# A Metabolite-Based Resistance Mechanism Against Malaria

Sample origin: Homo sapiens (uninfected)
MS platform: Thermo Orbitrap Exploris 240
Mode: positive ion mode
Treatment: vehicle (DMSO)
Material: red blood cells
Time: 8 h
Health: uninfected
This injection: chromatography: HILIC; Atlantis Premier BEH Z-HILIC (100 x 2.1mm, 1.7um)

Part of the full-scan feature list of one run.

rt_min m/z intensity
16.74 844.9420 3.4e5
16.74 801.7867 3.1e5
16.74 846.5501 3.1e5
16.74 889.4668 2.9e5
16.74 845.3286 2.8e5
16.74 758.6505 2.7e5
16.74 845.3841 2.6e5
16.74 794.0508 2.5e5
16.74 888.9395 2.5e5
16.74 849.9408 2.5e5
16.74 848.8301 2.4e5
16.74 846.9422 2.3e5
16.74 837.2736 2.2e5
16.74 805.5251 2.0e5
16.74 839.6093 2.0e5
16.74 889.3507 1.9e5
16.74 423.9545 1.7e5
16.74 803.7345 1.5e5
16.74 123.0402 1.4e5
16.76 844.1090 3.0e5
16.76 845.1083 2.8e5
16.76 800.3148 2.6e5
16.76 895.9953 2.4e5
16.76 845.1644 2.4e5
16.76 887.9365 2.2e5
16.76 848.6634 1.6e5
16.76 851.6103 1.4e5
16.77 892.3521 4.7e5
16.77 758.2501 4.2e5
16.77 839.3316 4.1e5
16.77 758.6003 4.0e5
16.77 846.1638 3.9e5
16.77 758.1999 3.9e5
16.77 892.5277 2.9e5
16.77 799.6845 2.4e5
16.77 756.3996 2.3e5
16.77 893.7034 2.1e5
16.77 840.8322 1.9e5
16.77 760.6002 1.5e5
16.79 797.9995 5.4e5
16.79 842.9433 4.2e5
16.79 892.9401 4.0e5
16.79 800.3668 3.4e5
16.79 837.3310 2.4e5
16.79 892.5860 2.2e5
16.79 760.5475 2.0e5
16.79 839.2777 1.9e5
16.79 112.0060 1.9e5
16.79 802.8887 1.4e5
16.80 844.8296 3.9e5
16.80 846.1077 2.8e5
16.80 846.2180 2.3e5
16.80 847.8307 2.2e5
16.82 797.9476 4.3e5
16.82 888.3509 2.9e5
16.82 813.0573 2.9e5
16.82 800.4718 2.9e5
16.82 799.9982 2.9e5
16.82 758.0995 2.4e5
16.82 887.8800 2.1e5
16.82 779.3348 1.9e5
16.82 895.8787 1.7e5
16.83 840.2217 5.1e5
16.83 721.5737 3.3e5
16.83 798.7355 2.5e5
16.83 801.8915 2.2e5
16.83 763.2959 1.6e5
16.83 845.7190 1.3e5
16.83 793.7863 1.3e5
16.85 847.0514 2.9e5
16.85 891.3543 2.3e5
16.85 756.5493 2.2e5
16.85 757.7015 2.2e5
16.85 850.1138 2.0e5
16.85 846.9956 1.7e5
16.85 795.8969 1.2e5
16.87 891.6460 3.4e5
16.87 887.4073 2.5e5
16.87 799.6851 2.4e5
16.87 894.4672 2.1e5
16.87 887.4675 2.0e5
16.88 838.1638 3.1e5
16.88 805.8469 2.2e5
16.88 839.6635 2.2e5
16.88 850.5578 1.9e5
16.88 837.3866 1.7e5
16.88 847.1073 1.6e5
16.90 796.0515 3.4e5
16.90 813.1096 3.0e5
16.90 794.6834 2.9e5
16.90 857.4682 2.9e5
16.90 793.8391 2.4e5
16.90 802.2593 2.1e5
16.90 758.1505 2.0e5
16.90 759.8984 2.0e5
16.90 845.5494 1.8e5
16.90 848.1627 1.8e5
16.90 760.3504 1.5e5
16.90 846.3833 1.5e5
16.90 802.1019 1.4e5
16.91 838.2756 2.5e5
16.91 839.3859 2.4e5
16.91 843.1092 2.3e5
16.91 887.3477 1.9e5
16.91 759.6516 1.6e5
16.93 840.7765 2.2e5
16.93 799.7342 2.1e5
16.93 896.5835 2.0e5
16.93 256.1751 1.0e5
16.93 300.2012 9.4e4
16.94 796.6832 3.0e5
16.94 887.7620 1.9e5
16.94 795.1558 1.6e5
16.96 844.5520 3.7e5
16.96 688.5470 1.9e5
16.96 848.9958 1.7e5
16.96 812.9509 1.5e5
16.96 846.2718 1.3e5
16.96 793.2072 1.3e5
16.97 887.9982 3.6e5
16.97 887.2307 2.9e5
16.97 756.6495 1.4e5
16.99 759.2509 4.1e5
16.99 893.1757 3.6e5
16.99 723.2872 2.8e5
16.99 794.2079 2.3e5
16.99 837.3296 1.7e5
16.99 845.6060 1.6e5
16.99 885.4667 1.3e5
16.99 765.5528 1.2e5
17.00 757.0011 4.6e5
17.00 889.8813 4.5e5
17.00 842.1660 4.2e5
17.00 800.3131 3.0e5
17.00 794.6289 2.8e5
17.00 794.1559 2.4e5
17.00 758.1005 2.4e5
17.00 721.0489 2.1e5
17.00 891.3533 2.1e5
17.00 896.6433 2.0e5
17.00 795.5260 1.9e5
17.00 795.4210 1.9e5
17.00 813.1620 1.9e5
17.00 842.0005 1.8e5
17.00 802.3648 1.6e5
17.00 760.4997 1.4e5
17.00 225.1264 1.4e5
17.00 88.5855 1.2e5
17.00 614.1615 9.7e4
17.02 800.2078 3.2e5
17.02 793.9451 2.4e5
17.02 838.6093 2.4e5
17.02 887.8185 2.2e5
17.02 795.0507 1.9e5
17.02 88.5562 1.5e5
17.02 88.5738 1.5e5
17.02 755.1988 1.4e5
17.02 88.5797 1.4e5
17.02 765.4040 1.3e5
17.02 88.5504 9.3e4
17.03 844.3286 4.8e5
17.03 889.8223 4.3e5
17.03 844.3844 4.3e5
17.03 797.8423 3.4e5
17.03 837.8860 3.2e5
17.03 844.4958 3.1e5
17.03 858.1708 2.7e5
17.03 756.5003 2.6e5
17.03 723.1921 2.4e5
17.03 759.0997 2.4e5
17.03 839.6653 2.3e5
17.03 796.5791 2.1e5
17.03 756.9507 1.9e5
17.03 759.9480 1.8e5
17.03 760.2479 1.7e5
17.03 88.5621 1.6e5
17.03 779.7913 1.6e5
17.03 801.1005 1.2e5
17.05 797.7368 3.4e5
17.05 800.1550 2.9e5
17.05 844.1074 2.5e5
17.05 838.5550 2.5e5
17.05 887.4085 2.4e5
17.05 850.5032 2.3e5
17.05 845.1076 2.2e5
17.05 889.4690 2.2e5
17.05 757.7506 2.0e5
17.05 846.6076 1.8e5
17.05 845.8298 1.8e5
17.05 802.3130 1.5e5
17.05 885.5771 1.4e5
17.05 896.8777 1.3e5
17.05 765.4534 1.0e5
17.07 794.8935 3.3e5
17.07 894.1711 3.0e5
17.07 841.9435 2.7e5
17.07 805.7400 2.7e5
17.07 797.6844 2.6e5
17.07 890.1753 1.8e5
17.07 755.2477 1.2e5
17.07 800.7858 1.2e5
17.08 799.8390 4.3e5
17.08 893.9359 3.2e5
17.08 844.7739 3.0e5
17.08 721.5261 2.5e5
17.08 892.9978 2.3e5
17.08 896.5248 2.2e5
17.08 756.5498 2.1e5
17.08 887.3491 2.1e5
17.08 794.1034 2.1e5
17.08 843.1648 2.0e5
17.08 889.4096 1.8e5
17.08 754.9994 1.7e5
17.08 795.3158 1.6e5
17.08 93.4574 9.4e4
17.10 846.8297 4.5e5
17.10 840.6103 4.4e5
17.10 858.3372 3.1e5
17.10 892.8787 3.0e5
17.10 779.6085 2.9e5
17.10 846.8851 2.6e5
17.10 892.9391 2.3e5
17.10 779.5178 2.3e5
17.10 839.1092 2.3e5
17.10 794.0489 2.0e5
17.10 887.9384 1.8e5
17.10 850.5602 1.8e5
17.10 794.4712 1.6e5
17.10 813.2677 1.4e5
17.10 892.7029 1.3e5
17.11 838.9431 3.7e5
17.11 844.6076 3.7e5
17.11 798.9993 3.2e5
17.11 799.9437 2.9e5
17.11 802.2603 2.7e5
17.11 896.7602 2.5e5
17.11 839.7769 2.5e5
17.11 837.3306 2.1e5
17.11 847.1643 1.7e5
17.11 837.4430 1.7e5
17.13 721.4782 3.4e5
17.13 846.7742 2.8e5
17.13 892.3517 2.0e5
17.14 797.5274 4.2e5
17.14 800.5230 2.7e5
17.14 894.2891 2.2e5
17.14 894.5252 2.1e5
17.14 796.5266 1.9e5
17.14 88.5679 1.8e5
17.14 839.8325 1.7e5
17.14 885.5209 1.6e5
17.14 846.4937 1.4e5
17.16 799.7871 3.5e5
17.16 850.3921 3.0e5
17.16 723.2400 2.8e5
17.16 896.4670 2.6e5
17.16 838.4422 2.2e5
17.16 847.1073 1.9e5
17.16 758.7501 1.8e5
17.16 793.3131 1.6e5
17.17 796.3161 5.6e5
17.17 839.6091 2.7e5
17.17 890.2927 2.6e5
17.17 805.5827 2.5e5
17.17 813.3211 2.2e5
17.17 805.4244 1.9e5
17.17 858.0585 1.8e5
17.17 848.1609 1.5e5
17.19 837.9981 3.0e5
17.19 759.2009 2.8e5
17.19 858.1150 2.6e5
17.19 794.5242 2.4e5
17.19 813.2158 2.4e5
17.19 839.3308 2.2e5
17.19 793.9983 2.2e5
17.19 890.1163 2.1e5
17.19 886.5257 2.1e5
17.19 858.5041 2.0e5
17.19 896.4069 1.8e5
17.19 779.3350 1.6e5
17.19 805.8472 1.4e5
17.19 88.5504 1.2e5
17.19 847.8819 9.4e4
17.20 889.6454 4.4e5
17.20 857.3679 3.7e5
17.20 800.0491 3.5e5
17.20 721.4307 3.1e5
17.20 793.8409 3.0e5
17.20 843.0549 2.9e5
17.20 759.6520 2.5e5
17.20 758.5512 2.5e5
17.20 889.0572 2.4e5
17.20 857.1674 2.3e5
17.20 888.8203 1.9e5
17.20 885.4660 1.8e5
17.20 839.2229 1.8e5
17.20 93.5007 1.4e5
17.20 721.5730 1.3e5
17.20 849.9930 1.2e5
17.22 796.4204 4.4e5
17.22 893.4108 3.5e5
17.22 837.9423 3.2e5
17.22 857.2677 3.1e5
17.22 844.2179 2.9e5
17.22 896.2907 2.5e5
17.22 839.4425 2.4e5
17.22 802.4713 2.3e5
17.22 795.4725 2.2e5
17.22 840.8875 2.2e5
17.22 886.4089 1.9e5
17.22 896.5833 1.9e5
17.22 757.7018 1.8e5
17.23 844.4408 4.3e5
17.23 195.1224 3.0e5
17.23 64.0156 2.5e5
17.23 802.5242 2.4e5
17.23 894.5819 2.3e5
17.23 757.6517 2.3e5
17.23 896.7017 2.1e5
17.23 754.8982 1.8e5
17.23 836.9974 1.6e5
17.23 846.4398 1.5e5
17.23 893.8181 1.5e5
17.23 888.6445 1.5e5
17.23 801.4179 1.2e5
17.23 803.7872 9.4e4
17.25 799.2113 5.6e5
17.25 799.0518 4.4e5
17.25 891.5284 3.5e5
17.25 839.7215 2.6e5
17.25 802.1539 2.6e5
17.25 857.6690 2.6e5
17.25 844.8848 2.4e5
17.25 888.4087 2.4e5
17.25 796.5261 2.2e5
17.25 839.9986 1.9e5
17.25 721.0491 1.8e5
17.25 894.6418 1.7e5
17.25 890.1750 1.7e5
17.25 760.1476 1.4e5
17.25 793.3658 1.4e5
17.25 857.7684 1.3e5
17.25 836.2729 1.2e5
17.25 98.9613 9.7e4
17.25 88.5855 9.5e4
17.26 840.4991 5.6e5
17.26 840.3323 5.2e5
17.26 889.5874 3.6e5
17.26 842.8875 3.4e5
17.26 896.6423 2.9e5
17.26 841.9993 2.8e5
17.26 894.0539 2.7e5
17.26 887.2909 2.5e5
17.26 891.4697 2.5e5
17.26 779.4266 2.4e5
17.26 858.2819 2.2e5
17.26 896.8188 1.6e5
17.26 93.4636 1.6e5
17.26 794.2608 1.5e5
17.26 838.4968 1.4e5
17.26 758.6015 1.4e5
17.26 192.9759 1.1e5
17.28 805.6879 3.5e5
17.28 800.1024 3.1e5
17.28 800.3660 2.9e5
17.28 844.6630 2.6e5
17.28 757.7515 2.5e5
17.28 893.7595 2.4e5
17.28 794.0518 2.4e5
17.28 798.9463 2.3e5
17.28 888.0574 2.2e5
17.28 844.7737 1.9e5
17.28 794.5776 1.9e5
17.28 758.3004 1.8e5
17.28 837.8323 1.6e5
17.28 886.4652 1.6e5
17.28 758.7005 1.5e5
17.28 98.9745 1.3e5
17.28 845.9391 1.2e5
17.30 838.7203 3.6e5
17.30 799.8914 3.0e5
17.30 891.5862 2.8e5
17.31 844.3291 4.2e5
17.31 794.8408 3.8e5
17.31 843.2750 2.9e5
17.31 839.1088 2.8e5
17.31 794.1556 2.5e5
17.31 838.4406 2.4e5
17.31 758.4505 2.3e5
17.31 894.4074 2.0e5
17.31 800.5767 1.9e5
17.31 723.3828 1.9e5
17.31 889.1161 1.8e5
17.31 190.9791 1.8e5
17.31 892.4101 1.6e5
17.31 756.6999 1.4e5
17.31 800.6818 1.3e5
17.31 801.2071 1.3e5
17.31 886.5841 1.2e5
17.33 840.8327 2.1e5
